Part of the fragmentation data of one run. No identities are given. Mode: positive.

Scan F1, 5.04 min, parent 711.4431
• Mz 103.0763 Int 8
• Mz 117.0882 Int 5
• Mz 133.0856 Int 4
• Mz 147.1024 Int 10
• Mz 161.1176 Int 5
• Mz 177.1122 Int 7
• Mz 191.1288 Int 5
• Mz 708.9598 Int 8
• Mz 709.4501 Int 16
• Mz 711.4346 Int 100

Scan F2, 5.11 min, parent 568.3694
• Mz 103.0754 Int 100
• Mz 117.0903 Int 69
• Mz 131.1079 Int 27
• Mz 161.1154 Int 55
• Mz 191.1291 Int 75
• Mz 237.1806 Int 24
• Mz 360.6964 Int 29
• Mz 389.7869 Int 33
• Mz 566.3163 Int 45
• Mz 566.8269 Int 27

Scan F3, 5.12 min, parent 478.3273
• Mz 87.0484 Int 46
• Mz 103.0774 Int 79
• Mz 117.0908 Int 100
• Mz 129.0968 Int 39
• Mz 131.1102 Int 39
• Mz 147.1007 Int 67
• Mz 177.1082 Int 62
• Mz 243.1246 Int 48
• Mz 265.0973 Int 45
• Mz 425.2808 Int 38

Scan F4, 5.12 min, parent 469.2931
• Mz 103.0783 Int 28
• Mz 117.0919 Int 19
• Mz 147.1018 Int 28
• Mz 175.1357 Int 12
• Mz 177.1125 Int 13
• Mz 224.1292 Int 11
• Mz 428.1717 Int 13
• Mz 466.7823 Int 20
• Mz 467.3156 Int 13
• Mz 469.2867 Int 100

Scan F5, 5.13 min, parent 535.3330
• Mz 103.0744 Int 8
• Mz 117.0925 Int 11
• Mz 131.1035 Int 9
• Mz 147.1055 Int 5
• Mz 158.0903 Int 11
• Mz 204.0659 Int 6
• Mz 532.3179 Int 8
• Mz 532.8481 Int 11
• Mz 533.3629 Int 12
• Mz 535.3278 Int 100

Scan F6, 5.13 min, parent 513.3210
• Mz 103.0774 Int 21
• Mz 117.0908 Int 17
• Mz 147.1017 Int 20
• Mz 228.1628 Int 12
• Mz 475.7937 Int 14
• Mz 504.2775 Int 13
• Mz 510.3082 Int 13
• Mz 510.8056 Int 17
• Mz 511.3557 Int 20
• Mz 513.3135 Int 100

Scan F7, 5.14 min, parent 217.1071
• Mz 99.9879 Int 8
• Mz 137.0656 Int 8
• Mz 174.9683 Int 6
• Mz 209.9247 Int 13
• Mz 217.1054 Int 100

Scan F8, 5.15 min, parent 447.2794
• Mz 103.0776 Int 13
• Mz 117.0902 Int 12
• Mz 249.1699 Int 11
• Mz 270.9535 Int 11
• Mz 310.9525 Int 11
• Mz 367.8930 Int 11
• Mz 419.9189 Int 13
• Mz 428.8290 Int 14
• Mz 444.9774 Int 13
• Mz 447.2757 Int 100

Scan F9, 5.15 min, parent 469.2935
• Mz 103.0801 Int 64
• Mz 117.0892 Int 100
• Mz 133.0874 Int 65
• Mz 149.1160 Int 54
• Mz 169.1017 Int 75
• Mz 180.1081 Int 52
• Mz 224.0751 Int 59
• Mz 362.8619 Int 59
• Mz 381.2829 Int 54
• Mz 394.1886 Int 63

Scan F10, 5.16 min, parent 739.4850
• Mz 89.0547 Int 4
• Mz 103.0740 Int 3
• Mz 162.1268 Int 3
• Mz 449.8311 Int 3
• Mz 464.8748 Int 3
• Mz 523.0827 Int 3
• Mz 537.2932 Int 3
• Mz 549.5623 Int 4
• Mz 724.9879 Int 4
• Mz 739.4808 Int 100

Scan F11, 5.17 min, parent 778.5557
• Mz 137.1322 Int 47
• Mz 161.1172 Int 43
• Mz 377.2492 Int 49
• Mz 437.1929 Int 100
• Mz 579.7552 Int 42
• Mz 591.3633 Int 40
• Mz 633.1136 Int 50
• Mz 672.2154 Int 41
• Mz 680.4847 Int 45
• Mz 754.6829 Int 44

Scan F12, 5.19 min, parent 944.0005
• Mz 178.1296 Int 12
• Mz 233.0745 Int 11
• Mz 259.0259 Int 9
• Mz 274.1425 Int 9
• Mz 504.2585 Int 9
• Mz 586.2962 Int 13
• Mz 687.7142 Int 12
• Mz 712.3754 Int 9
• Mz 907.7506 Int 10
• Mz 943.9937 Int 100

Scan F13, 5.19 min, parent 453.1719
• Mz 87.0601 Int 10
• Mz 90.0690 Int 9
• Mz 147.1041 Int 8
• Mz 152.0601 Int 8
• Mz 189.0401 Int 12
• Mz 191.1303 Int 9
• Mz 253.1546 Int 9
• Mz 451.2454 Int 8
• Mz 451.3110 Int 8
• Mz 453.1659 Int 100

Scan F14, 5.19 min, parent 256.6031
• Mz 89.0569 Int 25
• Mz 119.0837 Int 27
• Mz 135.0756 Int 43
• Mz 154.9870 Int 27
• Mz 156.0460 Int 36
• Mz 191.0597 Int 29
• Mz 236.0878 Int 79
• Mz 237.9045 Int 26
• Mz 245.0967 Int 59
• Mz 254.0943 Int 100

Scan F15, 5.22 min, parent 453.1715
• Mz 89.0603 Int 39
• Mz 103.0759 Int 100
• Mz 117.0907 Int 73
• Mz 147.1044 Int 36
• Mz 191.1342 Int 46
• Mz 317.1344 Int 36
• Mz 319.1399 Int 46
• Mz 377.2163 Int 31
• Mz 409.2774 Int 57
• Mz 453.1652 Int 89

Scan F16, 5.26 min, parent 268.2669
• Mz 119.0819 Int 33
• Mz 157.0965 Int 36
• Mz 230.9279 Int 5
• Mz 248.9396 Int 24
• Mz 268.2665 Int 100

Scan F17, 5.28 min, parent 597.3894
• Mz 103.0757 Int 100
• Mz 104.0780 Int 20
• Mz 117.0901 Int 53
• Mz 147.1048 Int 25
• Mz 161.1200 Int 45
• Mz 177.1116 Int 36
• Mz 216.1328 Int 22
• Mz 249.1739 Int 24
• Mz 585.7124 Int 18
• Mz 595.3430 Int 45

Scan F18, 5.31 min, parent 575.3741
• Mz 87.0808 Int 25
• Mz 103.0780 Int 52
• Mz 117.0902 Int 86
• Mz 129.0913 Int 21
• Mz 133.0880 Int 52
• Mz 147.1015 Int 100
• Mz 177.1184 Int 29
• Mz 205.1429 Int 28
• Mz 303.1794 Int 22
• Mz 513.3140 Int 22

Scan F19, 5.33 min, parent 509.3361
• Mz 103.0738 Int 63
• Mz 105.0944 Int 24
• Mz 117.0932 Int 44
• Mz 133.0880 Int 48
• Mz 147.1014 Int 100
• Mz 177.1147 Int 37
• Mz 191.1277 Int 25
• Mz 477.3214 Int 24
• Mz 507.2719 Int 36
• Mz 507.5044 Int 89

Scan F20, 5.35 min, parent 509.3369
• Mz 117.0921 Int 90
• Mz 133.0936 Int 47
• Mz 147.1023 Int 77
• Mz 161.1171 Int 38
• Mz 177.1126 Int 100
• Mz 356.2575 Int 44
• Mz 498.4976 Int 74
• Mz 506.9679 Int 49
• Mz 507.2743 Int 71
• Mz 507.4975 Int 81

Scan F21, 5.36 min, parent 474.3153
• Mz 101.0641 Int 41
• Mz 103.0740 Int 91
• Mz 133.0841 Int 43
• Mz 134.0915 Int 43
• Mz 147.1018 Int 49
• Mz 161.1171 Int 100
• Mz 205.1446 Int 56
• Mz 238.1462 Int 53
• Mz 249.2277 Int 40
• Mz 391.2271 Int 43

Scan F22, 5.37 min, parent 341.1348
• Mz 136.9216 Int 33
• Mz 154.9363 Int 18
• Mz 163.0754 Int 17
• Mz 179.1493 Int 16
• Mz 190.9541 Int 28
• Mz 208.9678 Int 19
• Mz 217.9095 Int 17
• Mz 317.3657 Int 17
• Mz 333.4014 Int 15
• Mz 341.1333 Int 100

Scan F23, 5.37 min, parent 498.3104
• Mz 103.0751 Int 24
• Mz 117.0918 Int 33
• Mz 118.0930 Int 23
• Mz 133.0857 Int 35
• Mz 147.1024 Int 34
• Mz 177.1053 Int 25
• Mz 199.0961 Int 20
• Mz 495.3045 Int 21
• Mz 495.7902 Int 24
• Mz 498.3047 Int 100

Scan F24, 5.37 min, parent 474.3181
• Mz 103.0773 Int 100
• Mz 117.0937 Int 43
• Mz 129.0940 Int 27
• Mz 131.1049 Int 59
• Mz 133.0856 Int 57
• Mz 147.1028 Int 62
• Mz 158.0935 Int 29
• Mz 191.1276 Int 30
• Mz 230.1537 Int 27
• Mz 431.2622 Int 33

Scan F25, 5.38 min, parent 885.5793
• Mz 117.0920 Int 3
• Mz 311.1160 Int 3
• Mz 312.1273 Int 4
• Mz 473.9821 Int 3
• Mz 599.2567 Int 4
• Mz 621.7452 Int 3
• Mz 709.5817 Int 3
• Mz 791.6401 Int 3
• Mz 829.3637 Int 3
• Mz 885.5756 Int 100

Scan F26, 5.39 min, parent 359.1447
• Mz 136.9256 Int 9
• Mz 154.9321 Int 15
• Mz 172.9405 Int 10
• Mz 190.9567 Int 31
• Mz 246.9122 Int 6
• Mz 306.1081 Int 9
• Mz 323.1234 Int 6
• Mz 341.1293 Int 100
• Mz 342.1321 Int 13
• Mz 359.1411 Int 93

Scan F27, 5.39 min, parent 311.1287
• Mz 124.1108 Int 6
• Mz 141.1643 Int 7
• Mz 142.9390 Int 17
• Mz 200.1131 Int 7
• Mz 201.1627 Int 11
• Mz 267.0570 Int 9
• Mz 282.2684 Int 7
• Mz 296.0294 Int 6
• Mz 309.2393 Int 9
• Mz 311.1263 Int 100

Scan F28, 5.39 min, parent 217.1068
• Mz 105.0339 Int 9
• Mz 105.0516 Int 5
• Mz 106.0362 Int 5
• Mz 147.1242 Int 5
• Mz 182.9900 Int 6
• Mz 197.0170 Int 7
• Mz 205.0975 Int 10
• Mz 214.2080 Int 7
• Mz 215.0228 Int 24
• Mz 217.1050 Int 100

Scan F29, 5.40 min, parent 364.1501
• Mz 210.8876 Int 15
• Mz 246.9124 Int 26
• Mz 261.1834 Int 12
• Mz 272.8366 Int 11
• Mz 279.9117 Int 20
• Mz 290.8475 Int 22
• Mz 305.1011 Int 17
• Mz 323.1095 Int 15
• Mz 341.1292 Int 54
• Mz 359.1402 Int 100

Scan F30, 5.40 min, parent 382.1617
• Mz 113.9630 Int 23
• Mz 184.9065 Int 16
• Mz 190.9606 Int 23
• Mz 208.9586 Int 20
• Mz 323.1163 Int 16
• Mz 341.1329 Int 100
• Mz 359.1387 Int 52
• Mz 364.1459 Int 36
• Mz 372.2119 Int 15
• Mz 377.1499 Int 45

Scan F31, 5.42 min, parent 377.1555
• Mz 154.9293 Int 11
• Mz 172.9433 Int 25
• Mz 190.9542 Int 17
• Mz 305.1109 Int 16
• Mz 323.1181 Int 22
• Mz 341.1302 Int 100
• Mz 342.1331 Int 10
• Mz 343.1280 Int 10
• Mz 359.1428 Int 85
• Mz 377.1523 Int 58

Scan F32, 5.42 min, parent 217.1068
• Mz 105.0323 Int 19
• Mz 167.9379 Int 10
• Mz 195.1146 Int 11
• Mz 203.0599 Int 5
• Mz 217.1050 Int 100

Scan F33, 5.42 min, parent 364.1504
• Mz 113.1349 Int 33
• Mz 154.9318 Int 33
• Mz 190.9519 Int 77
• Mz 192.8783 Int 59
• Mz 198.0044 Int 38
• Mz 214.9795 Int 33
• Mz 246.9154 Int 30
• Mz 341.1313 Int 94
• Mz 345.0235 Int 36
• Mz 359.1421 Int 100

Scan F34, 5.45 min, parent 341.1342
• Mz 84.0431 Int 5
• Mz 136.9214 Int 17
• Mz 172.9382 Int 13
• Mz 190.9547 Int 15
• Mz 208.9692 Int 10
• Mz 305.1236 Int 6
• Mz 323.1124 Int 8
• Mz 324.1232 Int 11
• Mz 326.8626 Int 6
• Mz 341.1304 Int 100

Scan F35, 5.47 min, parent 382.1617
• Mz 135.0088 Int 32
• Mz 172.9460 Int 44
• Mz 190.9510 Int 62
• Mz 210.9696 Int 34
• Mz 341.1351 Int 36
• Mz 356.4272 Int 37
• Mz 359.1378 Int 100
• Mz 364.1431 Int 58
• Mz 375.1190 Int 39
• Mz 382.1566 Int 77

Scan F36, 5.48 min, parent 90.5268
• Mz 79.0183 Int 62
• Mz 88.0234 Int 100

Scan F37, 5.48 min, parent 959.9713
• Mz 283.0850 Int 13
• Mz 563.7569 Int 13
• Mz 628.8644 Int 14
• Mz 702.5011 Int 17
• Mz 710.9681 Int 14
• Mz 787.1099 Int 14
• Mz 863.8219 Int 15
• Mz 918.4077 Int 15
• Mz 955.5519 Int 14
• Mz 959.9784 Int 100

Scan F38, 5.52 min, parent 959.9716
• Mz 209.0929 Int 16
• Mz 403.2681 Int 14
• Mz 595.2586 Int 23
• Mz 708.6246 Int 17
• Mz 803.6619 Int 14
• Mz 804.0708 Int 15
• Mz 895.3012 Int 15
• Mz 951.7062 Int 19
• Mz 956.0422 Int 16
• Mz 959.9590 Int 100

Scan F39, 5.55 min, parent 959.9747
• Mz 101.0627 Int 20
• Mz 296.1251 Int 12
• Mz 631.3807 Int 11
• Mz 732.0205 Int 11
• Mz 784.6943 Int 12
• Mz 805.3370 Int 20
• Mz 839.0635 Int 16
• Mz 944.6039 Int 11
• Mz 958.0148 Int 13
• Mz 959.9648 Int 100

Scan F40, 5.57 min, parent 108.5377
• Mz 81.5214 Int 30
• Mz 98.5107 Int 100
• Mz 98.6418 Int 5
• Mz 99.0201 Int 6
• Mz 99.5313 Int 34
• Mz 105.3752 Int 9
• Mz 105.5160 Int 37

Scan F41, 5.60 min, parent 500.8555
• Mz 103.0758 Int 53
• Mz 117.0917 Int 100
• Mz 133.0854 Int 69
• Mz 147.1039 Int 39
• Mz 166.0282 Int 43
• Mz 205.1393 Int 53
• Mz 267.1733 Int 44
• Mz 305.1804 Int 34
• Mz 427.3063 Int 30
• Mz 486.8021 Int 28

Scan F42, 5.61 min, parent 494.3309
• Mz 133.0968 Int 84
• Mz 191.1255 Int 71
• Mz 218.1019 Int 63
• Mz 253.1651 Int 99
• Mz 275.8500 Int 100
• Mz 355.2490 Int 71
• Mz 398.8823 Int 74
• Mz 440.8065 Int 68
• Mz 467.5661 Int 84
• Mz 492.2923 Int 82

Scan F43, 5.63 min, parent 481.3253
• Mz 103.0759 Int 100
• Mz 133.0858 Int 38
• Mz 147.1013 Int 39
• Mz 177.1139 Int 37
• Mz 191.1257 Int 83
• Mz 201.1273 Int 33
• Mz 249.1692 Int 41
• Mz 396.1708 Int 40
• Mz 455.2123 Int 34
• Mz 479.2880 Int 84

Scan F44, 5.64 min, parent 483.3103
• Mz 93.0694 Int 100
• Mz 100.0449 Int 90
• Mz 173.1187 Int 63
• Mz 209.1175 Int 63
• Mz 283.1782 Int 75
• Mz 291.1600 Int 66
• Mz 406.7609 Int 89
• Mz 439.8258 Int 65
• Mz 452.8377 Int 68
• Mz 480.2977 Int 80

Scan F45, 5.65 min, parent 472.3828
• Mz 95.0880 Int 17
• Mz 133.0855 Int 19
• Mz 147.1014 Int 18
• Mz 191.1241 Int 18
• Mz 240.1605 Int 27
• Mz 241.1648 Int 17
• Mz 245.1350 Int 12
• Mz 247.0828 Int 27
• Mz 307.1509 Int 14
• Mz 472.3773 Int 100

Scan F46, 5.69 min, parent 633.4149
• Mz 89.0635 Int 67
• Mz 101.0663 Int 74
• Mz 105.0890 Int 44
• Mz 117.0895 Int 80
• Mz 120.0894 Int 45
• Mz 131.1099 Int 100
• Mz 161.1188 Int 46
• Mz 175.1343 Int 90
• Mz 205.1483 Int 54
• Mz 355.8325 Int 51

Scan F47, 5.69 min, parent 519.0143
• Mz 184.0716 Int 71
• Mz 247.9429 Int 37
• Mz 424.8147 Int 36
• Mz 426.2747 Int 33
• Mz 498.4969 Int 34
• Mz 499.7445 Int 29
• Mz 502.3242 Int 34
• Mz 507.5127 Int 100
• Mz 508.0114 Int 38
• Mz 517.3651 Int 36

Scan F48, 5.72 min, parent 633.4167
• Mz 117.0892 Int 57
• Mz 133.0880 Int 100
• Mz 147.1231 Int 24
• Mz 148.1031 Int 47
• Mz 161.1209 Int 41
• Mz 191.1317 Int 27
• Mz 361.8921 Int 25
• Mz 461.2876 Int 31
• Mz 631.3541 Int 37
• Mz 631.4116 Int 24

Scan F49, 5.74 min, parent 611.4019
• Mz 131.1078 Int 95
• Mz 191.1311 Int 100
• Mz 238.1549 Int 55
• Mz 264.1896 Int 61
• Mz 325.8080 Int 50
• Mz 343.2163 Int 59
• Mz 470.1708 Int 47
• Mz 495.2456 Int 51
• Mz 523.3112 Int 52
• Mz 609.3495 Int 94

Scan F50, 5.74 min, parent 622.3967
• Mz 87.0430 Int 13
• Mz 103.0785 Int 15
• Mz 117.0907 Int 13
• Mz 131.1065 Int 17
• Mz 162.1191 Int 11
• Mz 172.1130 Int 14
• Mz 274.9374 Int 13
• Mz 374.8064 Int 14
• Mz 619.9108 Int 22
• Mz 622.3915 Int 100

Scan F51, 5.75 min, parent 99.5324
• Mz 88.0196 Int 100

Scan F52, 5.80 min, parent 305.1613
• Mz 91.0569 Int 13
• Mz 103.0205 Int 17
• Mz 171.0163 Int 10
• Mz 248.1163 Int 16
• Mz 265.1317 Int 15
• Mz 285.9189 Int 13
• Mz 286.8909 Int 12
• Mz 305.1574 Int 100

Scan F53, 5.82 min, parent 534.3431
• Mz 95.0853 Int 10
• Mz 103.0722 Int 8
• Mz 213.1055 Int 8
• Mz 227.1473 Int 9
• Mz 243.1615 Int 8
• Mz 360.8622 Int 14
• Mz 363.2915 Int 25
• Mz 433.9568 Int 8
• Mz 486.8128 Int 13
• Mz 534.3362 Int 100

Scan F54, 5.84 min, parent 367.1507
• Mz 243.1630 Int 23
• Mz 261.1723 Int 36
• Mz 262.1769 Int 15
• Mz 266.8555 Int 15
• Mz 270.1854 Int 18
• Mz 287.1894 Int 100
• Mz 288.1918 Int 31
• Mz 305.1991 Int 32
• Mz 306.2090 Int 19
• Mz 323.2086 Int 20

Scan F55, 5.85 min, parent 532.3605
• Mz 171.0099 Int 37
• Mz 183.0947 Int 54
• Mz 183.1724 Int 38
• Mz 196.0925 Int 37
• Mz 233.0614 Int 38
• Mz 247.1340 Int 37
• Mz 351.3290 Int 37
• Mz 363.2918 Int 100
• Mz 457.2963 Int 50
• Mz 505.9416 Int 40

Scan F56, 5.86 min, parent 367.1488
• Mz 225.1512 Int 20
• Mz 241.1529 Int 31
• Mz 243.1728 Int 33
• Mz 259.1548 Int 22
• Mz 261.1703 Int 27
• Mz 279.1891 Int 24
• Mz 287.1859 Int 65
• Mz 305.2002 Int 61
• Mz 318.9274 Int 17
• Mz 367.1483 Int 100

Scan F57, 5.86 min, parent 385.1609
• Mz 241.1447 Int 19
• Mz 243.1591 Int 15
• Mz 261.1741 Int 11
• Mz 287.1909 Int 60
• Mz 288.1952 Int 13
• Mz 305.2004 Int 31
• Mz 349.1362 Int 26
• Mz 367.1485 Int 62
• Mz 368.1570 Int 28
• Mz 385.1591 Int 100

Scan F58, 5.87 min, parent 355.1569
• Mz 175.1486 Int 11
• Mz 296.3015 Int 13
• Mz 305.8750 Int 22
• Mz 308.9110 Int 9
• Mz 321.8680 Int 14
• Mz 328.8738 Int 16
• Mz 338.9267 Int 11
• Mz 344.9106 Int 9
• Mz 348.1942 Int 15
• Mz 355.1569 Int 100

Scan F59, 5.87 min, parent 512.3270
• Mz 95.0873 Int 71
• Mz 103.0747 Int 97
• Mz 117.0939 Int 100
• Mz 238.9551 Int 67
• Mz 252.1716 Int 67
• Mz 279.1081 Int 69
• Mz 498.9857 Int 66
• Mz 507.4994 Int 83
• Mz 507.9932 Int 92
• Mz 510.1429 Int 72

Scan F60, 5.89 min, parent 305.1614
• Mz 106.0777 Int 71
• Mz 206.0060 Int 78
• Mz 210.8829 Int 55
• Mz 233.0726 Int 100
• Mz 286.9224 Int 63
• Mz 287.0142 Int 71
• Mz 302.2605 Int 41
• Mz 303.1743 Int 72

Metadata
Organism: Homo sapiens
MS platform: maXis
Method: C18 reverse phase, ESI positive, maXis
Material: facial skin swab
Extract: ethanol-water 1:1
Clinical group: healthy
Data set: Shiseido skin samples
Tags: skin, beauty products
